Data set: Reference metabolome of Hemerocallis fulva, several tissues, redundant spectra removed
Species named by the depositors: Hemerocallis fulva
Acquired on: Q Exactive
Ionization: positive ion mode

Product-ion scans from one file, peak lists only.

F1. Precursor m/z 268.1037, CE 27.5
Peak m/z|Abundance
136.0618|100.0
268.1041|4.6

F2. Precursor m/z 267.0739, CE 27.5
Peak m/z|Abundance
83.0497|12.8
136.0618|28.1
151.0476|35.4
152.0311|16.1
167.0216|14.0
167.0427|100.0
168.0267|63.6
249.0621|19.7
249.0855|21.7
267.0731|12.2

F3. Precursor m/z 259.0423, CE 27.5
Peak m/z|Abundance
56.9656|2.8
81.0341|4.6
84.0448|2.2
84.0812|2.2
85.0288|2.1
91.0546|2.5
96.0448|5.1
114.0549|2.5
213.0529|2.7
259.0424|100.0

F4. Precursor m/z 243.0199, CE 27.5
Peak m/z|Abundance
116.9861|5.0
119.0191|42.7
134.9969|7.7
137.0294|23.5
177.0094|90.4
217.0406|11.5
219.0198|100.0
220.0209|11.1
225.0082|6.5
243.0193|23.2

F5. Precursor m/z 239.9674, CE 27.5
Peak m/z|Abundance
53.0007|6.4
94.9303|11.0
221.9565|100.0
239.9673|23.0

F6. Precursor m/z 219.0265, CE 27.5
Peak m/z|Abundance
62.0949|31.4
119.0851|32.3
203.1430|100.0
219.0255|54.7

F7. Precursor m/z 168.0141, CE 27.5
Peak m/z|Abundance
55.0187|4.3
88.0249|5.1
113.0084|5.6
121.0165|7.1
131.0190|100.0
139.0266|4.5
142.0349|15.3
145.0349|9.2
149.0294|79.7
160.0455|6.8

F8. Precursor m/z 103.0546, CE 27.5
Peak m/z|Abundance
51.0237|2.6
53.0395|23.9
59.0611|2.7
60.0816|2.9
62.0610|2.9
77.0392|5.6
81.0342|2.8
86.0607|2.4
95.0497|57.1
103.0546|100.0
